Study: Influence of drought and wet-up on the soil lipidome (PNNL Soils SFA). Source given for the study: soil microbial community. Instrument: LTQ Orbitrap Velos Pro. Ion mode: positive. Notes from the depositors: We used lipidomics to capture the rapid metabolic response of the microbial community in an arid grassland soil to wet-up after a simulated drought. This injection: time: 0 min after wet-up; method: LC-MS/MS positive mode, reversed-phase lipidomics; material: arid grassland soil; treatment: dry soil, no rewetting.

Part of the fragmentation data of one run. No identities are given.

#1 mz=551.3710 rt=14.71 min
S, >20% at m/z 533.460; 532.581; 495.366; 483.376; 425.278; 347.213.
M, 5-20% at m/z 534.311; 515.621; 482.702; 427.303; 415.314; 291.222.
W, <5% at m/z 479.339; 465.431.

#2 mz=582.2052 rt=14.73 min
S, >20% at m/z 533.152; 237.023.
M, 5-20% at m/z 564.468; 563.418; 532.549; 371.083; 311.063.
W, <5% at m/z 533.757.

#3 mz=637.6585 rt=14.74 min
S, >20% at m/z 619.483; 569.394; 411.238; 326.310.
M, 5-20% at m/z 620.426; 601.477; 581.296; 551.395; 496.543; 483.307; 312.271.
W, <5% at m/z 609.578; 605.422; 579.440.

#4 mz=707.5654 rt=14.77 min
S, >20% at m/z 594.451.
M, 5-20% at m/z 689.581; 576.483; 463.382; 358.234; 245.117.
W, <5% at m/z 707.559; 679.498; 595.086; 566.310; 481.346; 227.094.

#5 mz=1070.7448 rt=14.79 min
S, >20% at m/z 1011.650; 661.393; 643.380; 625.368; 592.473; 564.472; 546.462; 526.300; 479.382; 410.362; 382.367; 314.207; 201.124; 173.128.

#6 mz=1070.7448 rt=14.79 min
S, >20% at m/z 1052.743; 661.373; 643.479.
M, 5-20% at m/z 905.661; 647.410.
W, <5% at m/z 1053.750; 1011.628; 887.772; 679.439; 662.029; 629.393; 625.349; 592.462.

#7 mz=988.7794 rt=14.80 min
S, >20% at m/z 970.956; 698.686.

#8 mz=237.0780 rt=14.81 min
S, >20% at m/z 219.142; 195.049.
M, 5-20% at m/z 209.150; 207.015; 201.123; 181.206; 177.086; 163.165; 123.121.
W, <5% at m/z 178.992; 173.094; 166.056; 141.004; 89.043.

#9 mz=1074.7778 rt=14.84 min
S, >20% at m/z 942.806; 654.612.
M, 5-20% at m/z 1056.788; 1042.824; 1038.824; 786.645; 750.636; 622.630.
W, <5% at m/z 984.881; 928.735; 768.665; 732.661; 718.597; 655.473.

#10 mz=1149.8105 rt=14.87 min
S, >20% at m/z 1131.873.
M, 5-20% at m/z 1132.698; 1117.909; 1113.824; 1080.784; 751.641; 627.476.
W, <5% at m/z 1122.031; 1105.807; 1081.929; 969.690; 750.604; 719.685; 703.611.

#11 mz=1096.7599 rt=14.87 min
S, >20% at m/z 1078.827; 661.412; 643.405.
M, 5-20% at m/z 592.398.
W, <5% at m/z 931.816; 679.436; 625.350.

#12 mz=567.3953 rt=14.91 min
S, >20% at m/z 549.521; 548.629; 511.326; 499.368; 427.290; 363.210; 327.261; 326.241.
M, 5-20% at m/z 531.500; 498.439; 443.318; 426.318; 362.226; 295.030.

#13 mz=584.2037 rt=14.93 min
S, >20% at m/z 535.113.
M, 5-20% at m/z 566.588; 239.037; 237.021.
W, <5% at m/z 565.515; 535.813; 373.175; 371.107; 313.181; 311.129; 238.038.

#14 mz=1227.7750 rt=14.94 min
S, >20% at m/z 1209.845; 1099.667; 952.560; 839.542; 826.595.
M, 5-20% at m/z 861.564; 713.485; 692.582; 536.431.
W, <5% at m/z 1191.959; 1183.881; 1097.693; 1047.680; 953.352.

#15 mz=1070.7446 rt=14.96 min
S, >20% at m/z 1052.822; 647.420; 629.406.
M, 5-20% at m/z 661.579; 578.464.
W, <5% at m/z 1053.837; 1034.910; 905.756; 887.723; 665.384; 643.599; 611.417.

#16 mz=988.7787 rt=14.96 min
S, >20% at m/z 988.776.
W, <5% at m/z 143.070; 111.044.

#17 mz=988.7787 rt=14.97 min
S, >20% at m/z 970.911.

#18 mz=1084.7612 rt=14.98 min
S, >20% at m/z 1066.874; 675.436; 661.440; 643.539.
M, 5-20% at m/z 919.667; 689.489; 671.526; 657.511; 647.506.
W, <5% at m/z 1048.922; 806.749; 662.311; 660.814; 625.573.

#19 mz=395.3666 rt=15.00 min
S, >20% at m/z 377.354; 311.210; 297.230; 283.197; 269.159; 261.212; 255.153; 247.167; 241.119; 173.061; 159.078; 147.054; 145.047; 133.005.

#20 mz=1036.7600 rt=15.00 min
S, >20% at m/z 1018.723; 627.404; 609.411.
M, 5-20% at m/z 905.826.
W, <5% at m/z 1019.666; 923.726; 887.748; 645.403; 591.372; 558.414.

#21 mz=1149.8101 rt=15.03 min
S, >20% at m/z 1131.916.
M, 5-20% at m/z 1121.057; 1106.148; 1103.949; 1096.728; 1082.037; 1056.081; 1047.818; 1011.122; 720.713; 685.002; 628.508; 616.239; 494.555.

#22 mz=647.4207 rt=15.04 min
S, >20% at m/z 647.421; 591.359; 535.296.
M, 5-20% at m/z 592.363; 536.300; 479.234.

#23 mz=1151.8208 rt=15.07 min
S, >20% at m/z 1133.834; 1115.906.
M, 5-20% at m/z 1134.781; 1119.905; 1106.027; 1093.848; 1082.781; 1070.796; 1067.658; 1007.163; 937.875; 925.878; 895.694; 425.475.

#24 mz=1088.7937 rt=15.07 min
S, >20% at m/z 942.836; 654.664.
M, 5-20% at m/z 1070.856; 1056.857; 1052.887; 984.841; 800.734; 782.729; 764.710; 622.636.
W, <5% at m/z 784.786; 768.801; 732.693; 655.467.

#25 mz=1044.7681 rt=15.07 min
S, >20% at m/z 654.580; 622.554.
M, 5-20% at m/z 1044.770; 624.570; 99.080.
W, <5% at m/z 912.726; 678.580; 554.492; 163.075; 143.070; 135.080; 123.080; 107.085; 93.069.

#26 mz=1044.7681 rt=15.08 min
S, >20% at m/z 654.663.
M, 5-20% at m/z 1026.830; 1012.811; 1008.840; 912.797; 786.688; 768.683; 750.693; 622.651.
W, <5% at m/z 954.818; 946.761; 928.764; 655.457; 624.661.

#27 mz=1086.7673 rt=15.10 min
S, >20% at m/z 1068.908; 663.409; 662.456; 661.530; 644.438.
M, 5-20% at m/z 1050.939; 676.682; 645.422; 643.569.
W, <5% at m/z 1054.802; 1018.835; 921.864; 677.711; 626.452.

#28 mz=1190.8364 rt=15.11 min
S, >20% at m/z 1190.821; 1173.040.
M, 5-20% at m/z 1174.157; 1172.307; 1158.909; 1155.019; 1147.021; 794.709; 749.021; 686.654; 680.659; 662.631.
W, <5% at m/z 720.767; 250.147.

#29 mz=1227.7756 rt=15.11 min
S, >20% at m/z 1210.095; 1099.775; 952.677; 826.554.
M, 5-20% at m/z 1210.935; 1209.439; 1195.821; 1099.174; 951.659; 839.491; 713.510; 692.421; 536.385.
W, <5% at m/z 1191.917.

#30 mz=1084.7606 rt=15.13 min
S, >20% at m/z 661.395; 643.359.
M, 5-20% at m/z 1066.822.
W, <5% at m/z 657.407; 625.374.

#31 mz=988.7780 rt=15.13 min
S, >20% at m/z 988.776.
W, <5% at m/z 143.070; 111.044.

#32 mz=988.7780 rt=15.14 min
S, >20% at m/z 970.883.

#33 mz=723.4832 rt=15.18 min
S, >20% at m/z 705.583; 704.601.
M, 5-20% at m/z 706.528; 687.693; 647.506; 578.398; 507.286.
W, <5% at m/z 691.577; 688.659; 687.002; 677.687; 665.557; 655.496; 621.600.

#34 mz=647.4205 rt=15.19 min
S, >20% at m/z 647.420; 591.359; 535.296.
M, 5-20% at m/z 479.233.

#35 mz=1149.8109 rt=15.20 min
S, >20% at m/z 1131.957; 1113.927; 1087.884.
M, 5-20% at m/z 1127.345; 1091.164; 1065.973; 1012.854; 920.762; 865.859; 719.598; 698.123; 582.715; 481.349; 422.500.

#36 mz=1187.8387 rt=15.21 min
S, >20% at m/z 1169.859.
M, 5-20% at m/z 1170.836; 1155.836; 1152.025; 1143.855; 1131.925; 1118.585; 1041.989.
W, <5% at m/z 1129.983; 1119.711; 1104.088; 1075.944; 1007.856; 836.612.

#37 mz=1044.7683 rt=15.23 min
S, >20% at m/z 654.580; 622.554.
M, 5-20% at m/z 1044.769; 99.080.
W, <5% at m/z 678.580; 624.570; 554.492; 163.075; 143.070; 135.080; 123.080; 107.085; 95.085; 93.069.

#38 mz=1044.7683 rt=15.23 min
S, >20% at m/z 912.756; 654.601.
M, 5-20% at m/z 1026.760; 1012.741; 1008.765; 786.631; 768.650; 750.639; 622.620.
W, <5% at m/z 946.755; 928.724; 718.619; 655.362; 624.608.

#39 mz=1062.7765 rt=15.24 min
S, >20% at m/z 627.405; 618.482; 609.395; 591.385; 590.488; 523.409; 505.398; 496.311; 436.377; 408.382; 397.243; 314.206; 296.196; 201.122.

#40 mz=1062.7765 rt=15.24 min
S, >20% at m/z 1044.828; 627.427; 609.431.
M, 5-20% at m/z 931.755.
W, <5% at m/z 1026.865; 913.744; 645.555; 591.478; 558.406.

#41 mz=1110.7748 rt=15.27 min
S, >20% at m/z 1092.788; 661.387; 643.435.
M, 5-20% at m/z 1052.820; 628.528.
W, <5% at m/z 1074.797; 1052.138; 675.500; 662.396; 629.550; 627.306; 625.428; 592.441.

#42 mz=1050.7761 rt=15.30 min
S, >20% at m/z 1032.799; 627.421.
M, 5-20% at m/z 609.429.
W, <5% at m/z 919.739.

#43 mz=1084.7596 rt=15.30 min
S, >20% at m/z 1066.778; 675.429; 661.400; 657.426; 643.404.
M, 5-20% at m/z 606.465.
W, <5% at m/z 1048.921; 971.819; 925.861; 919.744; 901.841; 639.444; 625.415; 592.453.

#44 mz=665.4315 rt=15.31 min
S, >20% at m/z 647.423; 609.382.
M, 5-20% at m/z 591.414.
W, <5% at m/z 648.211; 553.371.

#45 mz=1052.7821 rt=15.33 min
S, >20% at m/z 132.101.
M, 5-20% at m/z 982.636; 949.400; 760.712; 592.975; 578.093; 576.505; 523.222; 226.857; 178.985; 178.800; 177.134; 158.092; 133.105.

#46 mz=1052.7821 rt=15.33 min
S, >20% at m/z 1034.854; 629.445; 628.466; 627.549.
M, 5-20% at m/z 1016.726; 611.485; 610.424; 609.516.
W, <5% at m/z 1035.737; 1020.712; 988.926; 984.719; 921.892; 626.690.

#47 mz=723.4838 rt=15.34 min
S, >20% at m/z 705.628; 704.632.
M, 5-20% at m/z 706.590; 687.616.
W, <5% at m/z 688.544; 686.646; 677.618; 665.565; 655.483; 647.580; 429.437; 411.344; 353.313.

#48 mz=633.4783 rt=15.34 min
S, >20% at m/z 615.489; 565.409.
M, 5-20% at m/z 616.456; 597.608; 591.780; 509.407; 349.231; 331.234.
W, <5% at m/z 587.541; 577.610; 492.576.

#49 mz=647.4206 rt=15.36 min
S, >20% at m/z 629.571; 591.425; 535.355; 479.255.
M, 5-20% at m/z 628.574; 605.549; 536.418; 480.389; 423.204; 379.264.
W, <5% at m/z 592.473; 579.527.

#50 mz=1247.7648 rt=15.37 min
S, >20% at m/z 1229.810; 1099.695; 952.658; 846.496.
M, 5-20% at m/z 1071.728; 951.664; 839.701; 838.916; 733.391; 692.447; 556.379.
W, <5% at m/z 1215.910; 1211.945; 1086.876.

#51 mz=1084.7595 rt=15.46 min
S, >20% at m/z 1066.842; 661.465; 643.436.
M, 5-20% at m/z 592.483.
W, <5% at m/z 919.698; 901.824; 679.412; 675.543; 647.542; 625.471.

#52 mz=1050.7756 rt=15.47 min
S, >20% at m/z 1032.856; 627.438.
M, 5-20% at m/z 609.513.
W, <5% at m/z 1033.841; 1014.893; 937.812; 919.887; 774.790; 641.441.

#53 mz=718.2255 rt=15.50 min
S, >20% at m/z 700.599; 699.665; 683.130; 669.054; 447.124; 431.102; 430.075; 429.071.
M, 5-20% at m/z 681.628; 653.144; 445.086; 373.050; 371.118; 357.066.

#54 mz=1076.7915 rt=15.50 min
S, >20% at m/z 1058.820; 627.466; 609.532.
W, <5% at m/z 1059.909; 1044.837; 946.029; 927.902.

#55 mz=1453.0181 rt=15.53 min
S, >20% at m/z 1278.137; 1277.155.

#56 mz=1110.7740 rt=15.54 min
S, >20% at m/z 1110.772; 604.501.
M, 5-20% at m/z 1092.746; 981.385; 643.377; 586.505; 519.418; 440.354; 429.206; 321.132; 266.283; 215.142; 187.143; 169.135.

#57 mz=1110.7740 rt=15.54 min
S, >20% at m/z 1092.816; 661.447; 643.433.
M, 5-20% at m/z 675.461.
W, <5% at m/z 1052.801; 945.729; 657.487; 625.514; 592.374.

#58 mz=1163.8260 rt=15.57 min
S, >20% at m/z 1145.973.
M, 5-20% at m/z 1147.062; 1132.010; 1128.052; 1117.783; 1105.929; 1101.849; 1095.738; 984.033; 885.437; 806.566; 647.283; 616.950.
W, <5% at m/z 772.723.

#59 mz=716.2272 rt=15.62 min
S, >20% at m/z 355.070; 341.017; 237.079; 184.073.
M, 5-20% at m/z 429.088; 359.028; 285.009; 281.050; 266.997; 223.063.
W, <5% at m/z 697.626; 679.601; 371.102; 299.061.

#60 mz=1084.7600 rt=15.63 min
S, >20% at m/z 1066.859; 661.449; 643.417.
M, 5-20% at m/z 592.498.
W, <5% at m/z 919.885; 679.479; 647.504; 625.547.

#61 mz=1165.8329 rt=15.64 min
S, >20% at m/z 1147.957.
M, 5-20% at m/z 1133.823; 1130.083; 1122.096; 1102.978; 1102.072; 1096.769; 1091.982; 1077.660; 1068.180; 1013.310; 973.808; 819.986; 799.692.

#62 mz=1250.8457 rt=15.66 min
S, >20% at m/z 1233.784; 1232.836; 837.542.
M, 5-20% at m/z 1224.182; 1218.933; 1214.897; 1196.998; 1175.035; 1164.956; 1164.003; 1102.612; 954.803; 936.375; 899.374.

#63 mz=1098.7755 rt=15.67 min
S, >20% at m/z 1080.824; 689.475; 661.399.
M, 5-20% at m/z 675.435; 671.517; 643.460.
W, <5% at m/z 1081.779; 1066.984; 1062.835; 1055.051; 985.808; 933.856; 752.709; 309.257.

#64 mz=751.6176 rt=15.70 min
S, >20% at m/z 733.575; 709.683; 665.648; 647.612.
M, 5-20% at m/z 629.630; 605.637.
W, <5% at m/z 691.656; 648.433; 436.478.

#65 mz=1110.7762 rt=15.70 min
S, >20% at m/z 1092.881; 661.418; 643.440.
M, 5-20% at m/z 625.487.
W, <5% at m/z 1074.999; 927.838; 675.549; 657.478; 592.436.

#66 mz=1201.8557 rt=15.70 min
S, >20% at m/z 1183.853.
M, 5-20% at m/z 1184.905; 1169.846; 1157.981; 1113.327; 1084.841; 1056.840; 1029.727; 997.961; 923.618; 907.679; 737.622; 702.349; 535.731.

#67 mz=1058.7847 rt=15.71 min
S, >20% at m/z 912.782; 654.637.
M, 5-20% at m/z 1040.814; 1026.815; 1022.854; 960.782; 954.835; 800.714; 782.685; 764.692; 622.633.
W, <5% at m/z 942.785; 784.740; 768.658.

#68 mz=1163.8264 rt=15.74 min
S, >20% at m/z 1145.834; 587.514.
M, 5-20% at m/z 1154.583; 1146.537; 1136.045; 1132.038; 1128.126; 1127.511; 1119.967; 1109.901; 1099.860; 1098.021; 1095.895; 763.785.

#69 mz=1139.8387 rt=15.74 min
S, >20% at m/z 1139.834; 1121.942.
M, 5-20% at m/z 1107.833; 662.461; 661.544; 644.420; 643.561.
W, <5% at m/z 1122.934; 1103.789; 994.852; 854.666; 853.878; 660.870; 557.332.

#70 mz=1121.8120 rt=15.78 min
S, >20% at m/z 1103.893; 1063.779; 976.922.

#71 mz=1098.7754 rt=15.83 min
S, >20% at m/z 1080.814; 766.777; 689.510; 675.467; 671.520; 661.508.
M, 5-20% at m/z 1066.821; 898.798; 752.772; 734.664; 703.546; 657.434; 643.410; 633.460.

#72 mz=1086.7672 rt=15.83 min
S, >20% at m/z 1068.866; 663.426; 662.448; 661.479; 645.428; 644.478; 643.525.
M, 5-20% at m/z 921.865.
W, <5% at m/z 1050.795; 921.076; 903.671; 626.455; 594.447; 593.443.

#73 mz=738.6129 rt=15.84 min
S, >20% at m/z 720.616.
M, 5-20% at m/z 721.617; 719.682; 702.604; 680.523.
W, <5% at m/z 706.620; 703.592; 679.583.

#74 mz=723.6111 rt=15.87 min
S, >20% at m/z 705.666.
M, 5-20% at m/z 704.811; 687.629; 665.667.
W, <5% at m/z 706.570; 369.283; 337.343; 325.371.

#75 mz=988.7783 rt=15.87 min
S, >20% at m/z 988.777.
W, <5% at m/z 143.070; 115.075; 111.044.

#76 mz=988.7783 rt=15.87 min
S, >20% at m/z 971.021.

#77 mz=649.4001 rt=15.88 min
S, >20% at m/z 537.275; 481.213; 425.150.
M, 5-20% at m/z 593.335; 369.087.
W, <5% at m/z 198.111; 163.148; 154.123; 123.117; 100.038; 95.085.

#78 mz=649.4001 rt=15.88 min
S, >20% at m/z 593.368.
M, 5-20% at m/z 631.599; 537.364.
W, <5% at m/z 630.688.

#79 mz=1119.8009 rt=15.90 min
S, >20% at m/z 1101.858.
M, 5-20% at m/z 1091.750; 1087.938; 1083.838; 955.872; 701.514; 676.491.

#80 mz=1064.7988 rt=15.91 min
S, >20% at m/z 1046.898; 627.473; 609.519.
M, 5-20% at m/z 1047.873; 1028.906; 933.905; 641.653.
W, <5% at m/z 1032.994; 1006.932; 979.012; 915.981; 640.811; 629.603; 616.490.

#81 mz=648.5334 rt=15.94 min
S, >20% at m/z 630.577; 592.536.
M, 5-20% at m/z 631.566; 606.580; 552.573; 538.465; 524.587; 507.508; 498.469; 478.435; 421.446; 412.420; 377.268; 250.205.

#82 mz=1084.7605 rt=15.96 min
S, >20% at m/z 661.441; 643.412.
M, 5-20% at m/z 1066.829.
W, <5% at m/z 919.833; 662.176; 625.505; 592.410.

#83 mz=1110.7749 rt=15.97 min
S, >20% at m/z 1092.863; 661.410; 643.427.
W, <5% at m/z 945.695; 927.699; 675.421; 625.473; 592.411.

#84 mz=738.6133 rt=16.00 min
S, >20% at m/z 720.646; 719.676.
M, 5-20% at m/z 721.661; 703.743; 702.715; 701.608.
W, <5% at m/z 706.673; 680.667; 678.769; 677.720; 675.720; 597.654; 566.721; 439.465.

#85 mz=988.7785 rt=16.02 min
S, >20% at m/z 988.776.
W, <5% at m/z 143.070; 111.044.

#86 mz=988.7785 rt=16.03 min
S, >20% at m/z 971.039.

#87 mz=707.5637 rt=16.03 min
S, >20% at m/z 665.582; 605.560; 591.545; 477.404; 449.409; 231.170; 185.164.
M, 5-20% at m/z 436.414; 435.430; 376.393; 364.320; 213.159; 199.180; 184.073.

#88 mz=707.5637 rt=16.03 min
S, >20% at m/z 689.641; 608.512; 594.492.
M, 5-20% at m/z 688.777; 679.641; 665.678; 647.657; 633.604; 590.530; 576.534; 477.463; 344.273; 231.137.
W, <5% at m/z 495.434.

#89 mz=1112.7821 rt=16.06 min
S, >20% at m/z 1094.868; 663.449; 662.477; 661.455; 645.419; 644.453; 643.450.
M, 5-20% at m/z 947.810; 626.569.
W, <5% at m/z 929.896; 627.483; 594.399; 593.513; 592.497.

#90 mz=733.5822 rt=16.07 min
S, >20% at m/z 634.494; 620.518.
M, 5-20% at m/z 715.648; 616.516; 602.542; 503.463; 344.248; 231.118.
W, <5% at m/z 714.748; 705.698; 621.202; 592.585; 521.422; 213.144.

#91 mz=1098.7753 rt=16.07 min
S, >20% at m/z 1098.770; 702.613.
M, 5-20% at m/z 866.681; 766.661; 734.636; 670.588; 592.501; 578.484.
W, <5% at m/z 972.679; 834.655; 657.400; 586.319; 538.200; 93.069.
